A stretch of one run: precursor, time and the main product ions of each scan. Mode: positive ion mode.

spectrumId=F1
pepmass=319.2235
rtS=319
|mz|height|
|:-:|:-:|
|319.2234|100|
|317.2104|97|
|310.1689|6|
|301.2184|10|
|282.2832|14|
|282.2500|6|
|281.2505|17|
|271.2081|8|
|263.2349|18|
|197.1327|9|
|189.1270|6|
|181.1613|7|
|169.1021|6|
|163.1083|10|
|145.0961|6|
|141.0872|8|
|123.1174|6|
|121.1055|11|
|119.0838|7|
|109.0986|7|
|97.1023|9|
|83.0868|7|

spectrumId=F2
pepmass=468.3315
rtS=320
|mz|height|
|:-:|:-:|
|468.3320|100|
|466.2817|13|
|466.2487|8|
|465.7880|6|
|465.3208|5|
|465.2783|5|
|450.2536|4|
|333.2099|5|
|296.2216|6|
|228.1678|4|
|199.1331|4|
|199.1143|4|
|180.9547|5|
|179.0296|4|
|172.1359|6|
|162.1419|4|
|152.1416|4|
|126.1286|8|
|123.1263|4|
|121.0979|4|
|93.0743|4|
|89.0586|5|

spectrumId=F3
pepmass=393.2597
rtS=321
|mz|height|
|:-:|:-:|
|393.2601|100|
|391.2393|10|
|379.3193|5|
|373.1197|4|
|365.1537|5|
|353.1295|4|
|350.1685|6|
|343.1082|5|
|332.1804|5|
|322.1543|4|
|298.0291|6|
|291.0847|4|
|285.1879|4|
|211.0111|4|
|191.0000|4|
|173.0112|6|
|156.0768|7|
|155.0801|6|
|145.1075|7|
|138.0470|4|
|119.0913|5|
|81.0695|4|

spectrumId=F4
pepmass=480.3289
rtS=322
|mz|height|
|:-:|:-:|
|480.3288|100|
|478.7709|11|
|478.4077|14|
|478.2784|19|
|477.3226|20|
|464.3036|11|
|462.3122|18|
|443.3303|12|
|356.2196|11|
|311.2373|12|
|308.2147|21|
|270.1926|13|
|219.1638|12|
|189.1145|15|
|188.1070|12|
|187.1550|13|
|184.0737|11|
|147.1136|12|
|143.1083|14|
|139.1101|11|
|135.1111|15|
|79.0559|12|

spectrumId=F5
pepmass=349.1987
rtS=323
|mz|height|
|:-:|:-:|
|349.1967|100|
|347.2330|8|
|347.2029|6|
|347.1548|11|
|332.1395|8|
|331.1404|13|
|329.1333|4|
|291.1066|6|
|279.0378|4|
|261.2215|4|
|243.2072|4|
|239.1328|4|
|227.0492|4|
|205.0210|5|
|181.0877|4|
|178.9740|4|
|165.0842|4|
|161.1314|6|
|155.0509|4|
|138.0408|4|
|93.0757|4|
|83.0872|4|

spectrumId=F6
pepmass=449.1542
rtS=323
|mz|height|
|:-:|:-:|
|447.2731|14|
|445.1515|13|
|444.1497|75|
|433.3000|13|
|428.1371|10|
|426.1410|100|
|421.1433|20|
|408.1313|11|
|404.1255|11|
|403.1291|8|
|401.1629|9|
|383.0989|20|
|343.2815|11|
|325.2747|27|
|325.2138|10|
|307.2608|10|
|295.0060|13|
|212.0156|8|
|178.9814|15|
|141.0916|8|
|119.0894|11|
|113.0933|9|

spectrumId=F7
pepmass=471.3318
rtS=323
|mz|height|
|:-:|:-:|
|471.3303|100|
|469.3307|27|
|469.2617|8|
|468.3352|34|
|450.3223|8|
|446.1257|7|
|408.1937|5|
|405.1963|8|
|405.1613|8|
|387.1541|8|
|351.1270|6|
|333.1548|7|
|332.1572|6|
|296.2104|7|
|293.2127|5|
|213.1673|7|
|200.0399|7|
|194.1542|5|
|155.1071|6|
|135.1152|7|
|135.0795|6|
|128.0639|5|

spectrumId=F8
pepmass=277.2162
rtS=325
|mz|height|
|:-:|:-:|
|277.2169|100|
|235.1709|4|
|221.1511|2|
|171.1190|2|
|163.1502|4|
|149.1321|15|
|147.1161|4|
|136.1181|3|
|135.1163|22|
|133.0982|3|
|123.1176|3|
|122.1032|4|
|121.1004|27|
|119.0834|5|
|109.1005|7|
|107.0838|12|
|105.0688|3|
|97.1011|3|
|95.0841|5|
|93.0688|11|
|83.0820|2|
|81.0692|5|

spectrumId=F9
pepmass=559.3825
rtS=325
|mz|height|
|:-:|:-:|
|559.3825|100|
|557.4446|4|
|557.3548|10|
|557.3209|6|
|557.2706|4|
|556.3547|5|
|486.7895|3|
|432.8694|3|
|409.1683|2|
|351.1899|3|
|344.2227|3|
|283.1627|3|
|265.1420|3|
|259.2025|2|
|249.9456|2|
|185.0884|2|
|160.1161|2|
|147.1180|4|
|136.1182|2|
|111.0767|2|
|104.0810|3|
|101.0582|4|

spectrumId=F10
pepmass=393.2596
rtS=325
|mz|height|
|:-:|:-:|
|393.2616|100|
|391.3677|12|
|391.2865|13|
|391.2459|21|
|377.2642|9|
|369.0828|9|
|363.2005|8|
|357.2525|8|
|346.1452|9|
|342.0374|10|
|333.1763|11|
|311.1254|15|
|306.1451|8|
|291.9366|9|
|268.1064|8|
|250.8916|9|
|207.1328|9|
|190.0402|10|
|186.0725|8|
|170.0594|9|
|121.1001|13|
|109.0837|9|

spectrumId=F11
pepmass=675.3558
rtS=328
|mz|height|
|:-:|:-:|
|673.3846|35|
|672.3633|27|
|657.3459|36|
|640.3495|15|
|639.3302|33|
|385.1669|38|
|383.1502|27|
|367.1591|49|
|365.2281|21|
|365.1401|100|
|363.1472|16|
|350.1461|15|
|349.1420|39|
|347.1314|44|
|335.2166|18|
|293.2133|25|
|279.1914|15|
|267.0645|21|
|245.0439|30|
|199.1698|19|
|151.1094|18|
|133.0874|23|

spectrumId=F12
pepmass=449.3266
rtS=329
|mz|height|
|:-:|:-:|
|449.3278|100|
|447.3470|9|
|447.2719|21|
|444.1483|23|
|431.3142|30|
|428.1505|22|
|426.1395|42|
|421.1315|32|
|413.3092|23|
|403.1259|14|
|367.1031|14|
|365.1419|23|
|349.1612|10|
|325.2729|16|
|323.2620|11|
|307.1797|10|
|303.2287|10|
|293.2272|10|
|219.0605|15|
|217.1938|13|
|199.1357|12|
|81.0737|10|

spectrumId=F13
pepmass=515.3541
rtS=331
|mz|height|
|:-:|:-:|
|515.3582|100|
|513.3480|37|
|513.2426|4|
|512.3309|8|
|507.2646|3|
|504.3115|4|
|497.2688|5|
|479.3468|4|
|456.1711|3|
|410.1451|4|
|410.0367|3|
|303.0507|4|
|294.2434|4|
|293.2149|7|
|259.1349|3|
|217.0678|3|
|209.1297|5|
|207.1136|4|
|166.0977|4|
|153.0893|3|
|133.0990|6|
|121.0997|4|

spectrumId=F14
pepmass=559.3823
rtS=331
|mz|height|
|:-:|:-:|
|559.3806|100|
|557.8152|2|
|557.3632|11|
|557.2991|3|
|556.3411|4|
|521.2700|2|
|507.4174|2|
|491.7566|2|
|422.2126|2|
|399.2351|2|
|385.2273|2|
|321.1201|3|
|293.2044|2|
|285.0467|2|
|277.2120|2|
|264.0834|2|
|249.1398|2|
|243.1111|3|
|183.1332|2|
|165.0884|3|
|133.0842|2|
|81.0699|2|

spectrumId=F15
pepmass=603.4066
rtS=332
|mz|height|
|:-:|:-:|
|603.4083|100|
|601.8604|7|
|601.3799|16|
|601.3057|5|
|600.3794|4|
|600.3339|5|
|559.3521|4|
|557.8096|3|
|530.9510|3|
|519.1921|3|
|441.2061|3|
|425.3472|4|
|365.1903|3|
|335.2210|4|
|333.1900|3|
|319.2225|4|
|291.1950|4|
|241.1353|3|
|215.1340|3|
|185.1205|3|
|155.1051|3|
|133.0850|5|

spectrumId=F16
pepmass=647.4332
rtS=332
|mz|height|
|:-:|:-:|
|647.4380|100|
|645.4146|15|
|645.3754|11|
|645.0647|6|
|644.9039|4|
|644.4046|10|
|644.3509|9|
|572.2170|4|
|472.3449|4|
|434.2761|5|
|429.1768|5|
|421.2821|5|
|401.1543|4|
|335.2229|5|
|301.1160|4|
|227.1377|5|
|215.1356|4|
|179.1382|5|
|157.0977|4|
|151.1130|6|
|138.1375|4|
|137.1311|5|

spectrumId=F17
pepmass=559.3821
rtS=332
|mz|height|
|:-:|:-:|
|559.3805|100|
|557.3655|25|
|557.2432|4|
|556.3564|7|
|542.3235|5|
|542.1613|4|
|540.5066|4|
|499.3582|4|
|493.2898|4|
|403.2511|4|
|353.2124|7|
|345.2065|4|
|331.1852|4|
|321.2407|6|
|319.2397|6|
|293.0754|4|
|229.1427|4|
|227.1436|4|
|158.0264|4|
|151.0378|4|
|128.1198|4|
|110.0716|4|

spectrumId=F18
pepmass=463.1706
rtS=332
|mz|height|
|:-:|:-:|
|461.3613|15|
|461.2618|26|
|460.1702|26|
|459.1674|42|
|458.1692|100|
|456.1680|16|
|443.1949|15|
|442.1862|17|
|442.1562|27|
|441.1602|46|
|440.1526|63|
|436.1469|20|
|435.1501|26|
|399.1333|16|
|398.1184|17|
|397.1092|27|
|335.1266|15|
|293.2128|16|
|261.1933|18|
|141.0809|15|
|133.0830|18|
|83.0700|15|

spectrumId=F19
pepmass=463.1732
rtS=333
|mz|height|
|:-:|:-:|
|461.2809|26|
|460.7708|11|
|460.3177|10|
|460.2703|10|
|459.1695|13|
|458.1650|51|
|443.2645|9|
|441.1515|10|
|440.1539|100|
|435.1445|35|
|419.1835|9|
|418.1445|10|
|417.1346|14|
|399.1432|12|
|397.1082|11|
|379.0922|9|
|290.1765|13|
|249.0432|11|
|216.1272|11|
|203.0408|12|
|157.1181|11|
|128.0612|9|

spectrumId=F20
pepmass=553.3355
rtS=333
|mz|height|
|:-:|:-:|
|553.3361|100|
|551.3026|10|
|535.3234|6|
|483.0778|6|
|399.1389|7|
|393.1800|5|
|363.1257|13|
|346.6878|6|
|311.1880|8|
|297.2485|5|
|292.1506|5|
|285.1787|7|
|265.1397|5|
|238.1534|6|
|192.1126|9|
|177.1118|7|
|165.0936|5|
|139.1118|7|
|133.0834|6|
|125.0929|9|
|119.0896|6|
|117.0907|6|

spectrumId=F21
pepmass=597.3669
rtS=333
|mz|height|
|:-:|:-:|
|597.3602|100|
|595.3970|13|
|595.3541|23|
|594.3570|11|
|559.2799|17|
|436.2542|14|
|385.1689|13|
|339.1996|12|
|333.2051|15|
|327.1643|23|
|325.2726|11|
|323.2582|11|
|321.1289|11|
|307.1638|11|
|294.2221|13|
|285.0228|21|
|265.1652|17|
|205.0152|13|
|199.1737|19|
|156.0072|13|
|139.1104|11|
|133.0865|14|

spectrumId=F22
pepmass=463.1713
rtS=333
|mz|height|
|:-:|:-:|
|461.2789|15|
|461.2585|15|
|460.3194|8|
|460.2701|15|
|459.1626|8|
|458.1630|49|
|443.1475|11|
|442.1562|10|
|441.1452|10|
|440.1557|100|
|435.1482|27|
|425.2940|8|
|423.1404|8|
|422.1532|11|
|417.1377|16|
|397.1183|12|
|381.1218|11|
|369.0853|7|
|323.2575|12|
|217.0446|8|
|207.0525|11|
|91.0515|8|

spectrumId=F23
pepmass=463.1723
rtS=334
|mz|height|
|:-:|:-:|
|461.2913|20|
|461.2579|12|
|460.1646|16|
|459.1676|28|
|458.1671|91|
|443.3167|10|
|442.1530|10|
|441.1628|16|
|440.1564|100|
|438.1575|11|
|436.1540|19|
|435.1511|30|
|417.1383|19|
|411.3038|8|
|397.1142|13|
|395.0963|14|
|381.1237|21|
|258.1227|9|
|166.0841|9|
|133.0845|11|
|131.0838|8|
|121.0984|8|

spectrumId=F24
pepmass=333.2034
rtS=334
|mz|height|
|:-:|:-:|
|333.2047|100|
|331.1891|28|
|324.1185|2|
|316.1603|2|
|297.2438|2|
|296.0677|2|
|278.1755|2|
|271.1645|2|
|268.1959|2|
|257.2067|3|
|211.0612|2|
|203.0470|2|
|191.0729|2|
|185.1010|2|
|183.9874|2|
|177.1625|2|
|149.0571|2|
|126.0569|2|
|121.1016|3|
|93.0675|2|
|85.1035|2|
|83.0843|2|

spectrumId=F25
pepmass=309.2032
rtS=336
|mz|height|
|:-:|:-:|
|293.2117|17|
|292.1970|8|
|291.1940|29|
|275.1986|11|
|265.2095|4|
|257.1963|4|
|207.1370|3|
|194.1259|10|
|193.1217|100|
|179.1045|6|
|178.1310|3|
|177.1250|4|
|167.0988|4|
|165.0895|11|
|163.1091|4|
|153.0889|6|
|151.1090|4|
|151.0707|3|
|137.0958|5|
|133.1044|3|
|125.0943|14|
|123.0435|5|

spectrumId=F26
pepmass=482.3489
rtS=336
|mz|height|
|:-:|:-:|
|482.3486|100|
|480.3161|14|
|479.2949|9|
|465.3467|8|
|464.3411|17|
|459.1465|5|
|445.2151|6|
|419.3474|6|
|401.2054|5|
|366.2678|6|
|312.2502|13|
|308.2154|7|
|294.2161|6|
|293.1933|5|
|249.0391|6|
|212.1679|9|
|194.1595|7|
|177.1588|5|
|175.0490|5|
|161.0969|6|
|133.1031|8|
|113.9868|6|

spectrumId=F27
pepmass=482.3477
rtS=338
|mz|height|
|:-:|:-:|
|482.3482|100|
|480.3292|12|
|480.2820|11|
|465.3330|7|
|464.3335|11|
|462.3060|4|
|397.1067|5|
|310.2300|5|
|297.0686|5|
|295.2280|5|
|293.2092|11|
|290.2128|5|
|279.2083|4|
|277.1474|5|
|271.1851|4|
|265.2196|4|
|247.1697|4|
|177.1262|4|
|167.1046|5|
|137.0654|4|
|133.1011|4|
|125.0937|5|

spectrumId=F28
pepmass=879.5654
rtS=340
|mz|height|
|:-:|:-:|
|879.5643|100|
|878.0364|8|
|877.5516|23|
|877.4899|9|
|877.0192|9|
|876.5779|12|
|876.5084|20|
|875.5233|15|
|875.4711|11|
|866.5002|11|
|806.3937|8|
|609.3226|9|
|553.2601|13|
|471.2815|8|
|430.1456|12|
|293.2123|10|
|253.0509|11|
|249.1110|9|
|215.1281|14|
|205.0101|10|
|177.1254|9|
|165.0698|8|

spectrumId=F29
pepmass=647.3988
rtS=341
|mz|height|
|:-:|:-:|
|645.4194|9|
|645.3647|10|
|644.8505|12|
|644.3587|6|
|629.4083|8|
|613.4092|9|
|613.3745|8|
|612.3768|11|
|611.3726|11|
|609.3820|12|
|365.1421|6|
|352.1629|7|
|351.1620|63|
|334.1566|24|
|333.1513|100|
|331.1378|12|
|285.1241|7|
|284.1159|8|
|227.0507|6|
|173.0946|8|
|149.0985|7|
|125.0991|7|

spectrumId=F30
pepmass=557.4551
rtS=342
|mz|height|
|:-:|:-:|
|557.4583|100|
|555.3540|16|
|555.3213|13|
|540.4320|9|
|539.4539|10|
|521.4407|8|
|473.1835|6|
|317.2518|5|
|309.1478|4|
|303.2329|7|
|285.1385|6|
|187.1494|8|
|175.1459|4|
|173.1329|4|
|147.1181|5|
|143.1049|5|
|126.0872|5|
|125.0925|4|
|123.0810|4|
|119.0841|5|
|101.0573|4|
|95.0499|5|

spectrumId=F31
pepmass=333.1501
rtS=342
|mz|height|
|:-:|:-:|
|333.1530|100|
|331.1836|12|
|331.1429|15|
|329.1157|11|
|317.1919|18|
|297.1164|9|
|285.1332|10|
|283.1056|16|
|281.0943|9|
|275.0647|10|
|257.1935|9|
|241.0681|16|
|229.0641|15|
|213.0339|13|
|202.0584|11|
|178.9827|24|
|174.9906|13|
|128.9621|11|
|127.9881|12|
|119.0826|11|
|118.9399|11|
|107.0845|14|

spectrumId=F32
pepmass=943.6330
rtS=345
|mz|height|
|:-:|:-:|
|650.4689|3|
|649.4000|3|
|648.3998|13|
|647.3957|25|
|645.4031|3|
|630.3923|5|
|629.3870|14|
|613.3837|4|
|612.3791|17|
|611.3754|43|
|609.3826|4|
|352.1643|11|
|351.1612|63|
|349.1645|5|
|337.1469|3|
|336.1566|2|
|335.1528|13|
|334.1540|24|
|333.1510|100|
|332.1481|3|
|331.1404|10|
|283.1169|4|

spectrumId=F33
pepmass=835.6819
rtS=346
|mz|height|
|:-:|:-:|
|835.6832|100|
|833.5095|5|
|833.4163|5|
|832.5142|5|
|831.5544|4|
|737.5115|6|
|558.4513|6|
|557.4583|8|
|556.4437|4|
|555.4431|16|
|535.2476|4|
|389.3466|8|
|375.3212|5|
|307.2579|4|
|280.2341|14|
|279.2333|66|
|261.2213|5|
|209.1488|5|
|187.1455|5|
|137.1301|7|
|133.0992|7|
|95.0850|5|

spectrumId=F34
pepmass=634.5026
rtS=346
|mz|height|
|:-:|:-:|
|632.3697|3|
|631.4250|4|
|631.3602|2|
|614.4169|2|
|613.4080|4|
|596.4050|2|
|595.3996|5|
|354.2002|3|
|353.1967|9|
|340.2715|3|
|339.2710|19|
|338.2663|100|
|336.1955|5|
|335.1863|19|
|320.2264|3|
|319.2258|12|
|317.2856|6|
|317.1770|8|
|316.2841|23|
|255.2322|3|
|106.0853|6|
|88.0750|3|

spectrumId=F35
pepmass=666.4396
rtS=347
|mz|height|
|:-:|:-:|
|666.4414|25|
|664.4211|23|
|664.3375|22|
|663.4335|16|
|663.3963|19|
|663.3367|54|
|650.4361|14|
|649.4312|74|
|648.4253|100|
|647.4264|14|
|371.2101|12|
|370.2033|47|
|351.1617|33|
|338.1818|17|
|334.1548|11|
|333.1545|39|
|331.1351|17|
|307.2651|16|
|298.2721|71|
|285.1302|10|
|133.0834|23|
|89.0566|16|

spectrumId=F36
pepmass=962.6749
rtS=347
|mz|height|
|:-:|:-:|
|960.5499|10|
|668.4478|22|
|667.4448|45|
|666.4398|59|
|664.4468|14|
|662.3839|11|
|651.4646|8|
|650.4363|10|
|649.4349|35|
|648.4326|100|
|388.2211|12|
|370.2034|34|
|351.1639|13|
|338.1797|9|
|335.1924|10|
|334.1530|11|
|333.1487|26|
|332.1479|10|
|307.2620|9|
|299.2769|9|
|298.2744|47|
|283.1167|9|

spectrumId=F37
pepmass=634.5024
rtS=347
|mz|height|
|:-:|:-:|
|632.8595|19|
|632.4150|12|
|632.3640|10|
|631.4189|30|
|631.3691|18|
|623.3547|13|
|613.4219|13|
|599.3887|12|
|365.1412|10|
|353.2004|11|
|351.1583|24|
|339.2700|22|
|338.2658|100|
|336.1913|13|
|335.1885|37|
|333.1489|22|
|319.2257|15|
|317.2823|10|
|317.1776|18|
|316.2837|52|
|249.0393|13|
|106.0852|17|

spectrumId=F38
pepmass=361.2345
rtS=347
|mz|height|
|:-:|:-:|
|361.2334|100|
|359.2100|7|
|352.7003|9|
|350.2109|6|
|343.2855|7|
|341.1395|9|
|339.1518|6|
|321.1827|6|
|305.1978|6|
|297.2469|7|
|261.1251|6|
|248.8468|6|
|248.1359|16|
|243.9791|6|
|237.0232|6|
|229.0326|6|
|191.1069|6|
|189.1621|5|
|180.0981|6|
|168.0737|5|
|123.0766|6|
|99.1042|6|

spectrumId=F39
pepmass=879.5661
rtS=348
|mz|height|
|:-:|:-:|
|879.5656|100|
|877.5275|9|
|876.5388|8|
|876.4092|2|
|875.5243|8|
|871.4703|2|
|839.4494|2|
|782.5455|3|
|781.5216|6|
|705.3557|3|
|647.8168|3|
|645.1758|2|
|626.3318|2|
|613.4072|2|
|581.3196|3|
|483.1536|2|
|479.2809|2|
|424.2494|3|
|381.1411|3|
|345.1906|4|
|316.2827|3|
|307.2611|3|

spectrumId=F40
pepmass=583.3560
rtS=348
|mz|height|
|:-:|:-:|
|583.3577|100|
|581.8433|19|
|581.3434|29|
|580.8474|23|
|580.3478|22|
|579.3389|7|
|308.2635|11|
|307.2603|24|
|279.2243|5|
|277.2168|5|
|277.0958|6|
|263.2367|10|
|249.0393|5|
|245.2353|6|
|202.9946|8|
|185.0158|6|
|179.1100|7|
|147.1133|5|
|133.0839|6|
|123.1140|6|
|109.0982|8|
|101.0602|6|

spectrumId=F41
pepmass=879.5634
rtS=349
|mz|height|
|:-:|:-:|
|879.5632|100|
|877.5536|14|
|877.4328|3|
|876.9991|3|
|876.5548|3|
|876.4974|7|
|875.5083|7|
|871.4936|3|
|865.5202|3|
|781.5329|6|
|710.3878|3|
|599.2390|3|
|579.2965|3|
|381.1297|3|
|365.1443|3|
|307.2629|5|
|233.1389|4|
|215.1268|4|
|199.1339|3|
|165.0888|3|
|133.0922|6|
|87.0420|3|

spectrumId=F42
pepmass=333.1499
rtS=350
|mz|height|
|:-:|:-:|
|333.1535|100|
|331.1855|23|
|331.1365|39|
|329.1151|12|
|319.6780|7|
|287.2787|7|
|283.1203|15|
|282.1152|9|
|279.0965|10|
|255.0798|7|
|251.1100|7|
|251.0477|8|
|247.1330|16|
|240.0671|11|
|235.0055|7|
|215.0523|8|
|209.0094|7|
|178.9782|22|
|165.9767|6|
|152.9948|7|
|130.9735|7|
|95.0842|10|

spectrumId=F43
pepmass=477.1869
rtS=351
|mz|height|
|:-:|:-:|
|475.3593|19|
|475.2643|22|
|474.2641|15|
|474.1756|26|
|473.1783|18|
|472.1783|82|
|456.1703|16|
|455.1588|16|
|454.1674|100|
|452.1790|40|
|450.1747|18|
|449.1576|41|
|431.1520|31|
|429.1424|17|
|417.3483|14|
|413.1522|16|
|411.1206|21|
|409.1202|22|
|395.1287|21|
|333.1321|17|
|317.2041|21|
|308.2239|21|

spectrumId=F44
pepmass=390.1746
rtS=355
|mz|height|
|:-:|:-:|
|373.2403|3|
|368.1600|15|
|367.1558|100|
|366.1563|3|
|365.1678|4|
|351.1496|4|
|350.1503|16|
|349.1461|91|
|348.1348|3|
|347.1524|7|
|346.6958|2|
|333.1526|3|
|331.1357|4|
|329.1232|2|
|281.0898|4|
|275.0729|3|
|237.0385|2|
|200.0248|4|
|193.9796|2|
|179.0174|2|
|178.9777|2|
|165.9687|3|

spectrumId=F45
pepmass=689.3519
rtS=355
|mz|height|
|:-:|:-:|
|689.3482|34|
|687.4195|45|
|686.3988|21|
|674.3929|10|
|649.3856|10|
|421.1660|12|
|397.2864|14|
|393.2697|10|
|368.1567|17|
|367.1560|100|
|365.1694|13|
|350.1466|11|
|349.1411|52|
|333.1705|12|
|323.2604|21|
|282.1076|13|
|249.0330|12|
|215.1274|13|
|177.1083|11|
|167.1079|10|
|163.1490|11|
|89.0573|22|

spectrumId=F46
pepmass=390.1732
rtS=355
|mz|height|
|:-:|:-:|
|390.1714|4|
|388.2878|4|
|369.1590|3|
|368.1542|14|
|367.1569|100|
|365.1582|3|
|357.6687|3|
|351.1736|3|
|351.1439|3|
|350.1488|13|
|349.1454|53|
|347.1324|3|
|331.1335|2|
|329.1214|2|
|283.1053|2|
|267.0707|2|
|231.0796|2|
|213.0190|2|
|211.0204|2|
|190.9987|2|
|178.9822|2|
|95.0846|2|

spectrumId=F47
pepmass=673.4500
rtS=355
|mz|height|
|:-:|:-:|
|673.4517|100|
|671.4262|11|
|671.4002|11|
|670.8995|14|
|670.4177|15|
|669.4234|3|
|506.2737|2|
|381.2447|3|
|379.2394|3|
|378.2344|3|
|377.2292|13|
|375.2021|3|
|369.1924|4|
|367.1531|9|
|351.1815|6|
|349.1407|5|
|333.1758|3|
|317.2073|3|
|308.2696|3|
|307.2561|3|
|215.1318|4|
|199.1305|4|

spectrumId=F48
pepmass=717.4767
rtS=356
|mz|height|
|:-:|:-:|
|717.4758|100|
|715.9490|5|
|715.4223|18|
|714.9204|9|
|714.4526|17|
|713.4412|11|
|692.3955|6|
|691.3864|13|
|674.3812|7|
|673.3743|7|
|422.2343|9|
|421.2330|72|
|420.2275|7|
|420.1859|7|
|419.2256|8|
|419.1859|10|
|369.1881|14|
|351.1841|16|
|334.1802|6|
|333.1720|10|
|321.1432|10|
|307.2651|5|

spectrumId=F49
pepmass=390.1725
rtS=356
|mz|height|
|:-:|:-:|
|390.1733|3|
|369.1604|8|
|368.1566|15|
|367.1566|100|
|365.1586|9|
|350.1555|5|
|349.1450|41|
|347.1386|2|
|331.1340|3|
|283.1162|2|

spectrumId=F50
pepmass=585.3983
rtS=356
|mz|height|
|:-:|:-:|
|585.3974|100|
|583.3656|8|
|582.8441|1|
|582.3651|9|
|367.1565|2|
|323.2516|2|
|317.2059|6|
|296.2299|2|
|295.2253|27|
|295.1715|2|
|291.1813|2|
|279.2281|2|
|278.2201|1|
|277.2166|20|
|181.1183|1|
|179.1400|3|
|163.0698|1|
|161.1333|1|
|151.1095|2|
|149.1349|2|
|135.0794|1|
|133.0835|2|

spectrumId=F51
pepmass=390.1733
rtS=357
|mz|height|
|:-:|:-:|
|369.1625|3|
|368.1599|14|
|367.1572|100|
|365.1609|8|
|350.1485|5|
|349.1460|37|
|347.1417|4|
|283.1135|3|

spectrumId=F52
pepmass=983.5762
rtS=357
|mz|height|
|:-:|:-:|
|981.6340|2|
|647.3920|3|
|646.3745|3|
|645.3691|11|
|644.3690|38|
|643.3656|100|
|642.3739|4|
|641.3679|5|
|369.1595|4|
|368.1613|12|
|367.1563|58|
|365.1643|3|
|350.1489|6|
|349.1451|39|
|347.1499|4|
|331.1369|3|

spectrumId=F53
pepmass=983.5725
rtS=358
|mz|height|
|:-:|:-:|
|981.6367|4|
|981.5527|2|
|980.5958|3|
|979.5838|4|
|689.3568|3|
|647.3986|8|
|646.3780|3|
|645.3708|14|
|644.3693|33|
|643.3657|100|
|642.3751|6|
|641.3656|6|
|369.1658|3|
|368.1602|12|
|367.1560|76|
|365.1621|5|
|351.1803|3|
|350.1469|10|
|349.1459|45|
|348.1540|2|
|347.1498|5|
|331.1404|2|

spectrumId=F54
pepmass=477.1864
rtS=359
|mz|height|
|:-:|:-:|
|475.3087|7|
|474.1810|10|
|473.1821|11|
|472.1813|50|
|470.1968|6|
|456.1696|7|
|455.1749|27|
|454.1695|100|
|452.1812|13|
|450.1649|11|
|449.1673|31|
|443.1719|6|
|438.1699|4|
|436.1593|13|
|431.1564|26|
|414.1441|6|
|413.1484|12|
|411.1272|15|
|409.1083|4|
|395.1328|7|
|355.0663|6|
|256.9577|5|

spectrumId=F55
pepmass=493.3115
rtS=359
|mz|height|
|:-:|:-:|
|493.3138|100|
|491.7981|11|
|491.3357|11|
|491.2924|63|
|490.7873|6|
|474.3751|6|
|473.2303|7|
|472.1815|7|
|469.1854|5|
|371.6699|5|
|353.1835|8|
|323.2512|6|
|308.2728|8|
|307.2637|8|
|305.1203|5|
|263.2328|5|
|219.1353|7|
|185.1189|8|
|184.0796|16|
|183.1336|5|
|179.1377|6|
|133.0861|6|

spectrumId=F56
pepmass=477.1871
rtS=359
|mz|height|
|:-:|:-:|
|475.3372|8|
|475.2997|13|
|475.1972|7|
|474.1879|11|
|473.1850|18|
|472.1794|100|
|470.1832|11|
|461.3655|8|
|456.1708|7|
|455.1707|29|
|454.1703|92|
|453.1828|8|
|450.1656|14|
|449.1670|42|
|436.1621|17|
|432.1514|12|
|431.1557|34|
|429.1586|8|
|413.1404|11|
|411.1304|25|
|395.1342|12|
|391.1029|9|

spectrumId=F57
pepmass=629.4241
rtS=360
|mz|height|
|:-:|:-:|
|629.4240|100|
|627.8811|1|
|627.3913|15|
|626.8831|2|
|626.4739|2|
|626.3853|10|
|569.3210|2|
|369.1899|4|
|367.1602|3|
|351.1833|5|
|349.1411|2|
|335.2242|2|
|334.2063|4|
|333.2034|25|
|323.2522|2|
|319.2130|2|
|318.2148|2|
|317.2090|15|
|309.2725|2|
|307.2658|5|
|177.1162|2|
|133.0861|3|

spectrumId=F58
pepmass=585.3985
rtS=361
|mz|height|
|:-:|:-:|
|585.3962|100|
|583.8693|1|
|583.3865|3|
|583.3539|3|
|583.3079|2|
|582.8483|2|
|582.3630|6|
|547.4158|2|
|425.3040|1|
|359.1810|1|
|317.2057|5|
|307.2631|5|
|295.2281|1|
|277.2141|2|
|243.1237|1|
|199.1202|1|
|171.0993|1|
|163.1076|1|
|159.1177|1|
|139.1514|1|
|133.0925|1|
|125.0625|2|

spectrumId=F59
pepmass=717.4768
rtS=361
|mz|height|
|:-:|:-:|
|717.4758|100|
|715.9302|5|
|715.4222|14|
|715.3217|4|
|714.9232|5|
|714.4608|5|
|714.4111|6|
|713.4335|4|
|691.3914|5|
|427.2542|3|
|425.2266|3|
|403.1943|4|
|369.1954|4|
|369.1585|3|
|367.1787|4|
|352.1855|4|
|351.1847|13|
|333.1746|6|
|307.2576|6|
|295.2267|4|
|243.1553|4|
|215.1296|5|

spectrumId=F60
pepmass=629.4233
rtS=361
|mz|height|
|:-:|:-:|
|629.4232|100|
|627.3963|13|
|626.8734|2|
|626.3858|5|
|610.3836|2|
|370.1812|2|
|369.1950|5|
|367.1569|9|
|351.1850|14|
|335.2182|6|
|334.2094|5|
|334.1801|2|
|333.2040|21|
|333.1716|8|
|318.2137|3|
|317.2106|12|
|308.2662|2|
|307.2591|3|
|300.1660|2|
|133.0850|2|
|127.1088|2|
|125.0948|2|
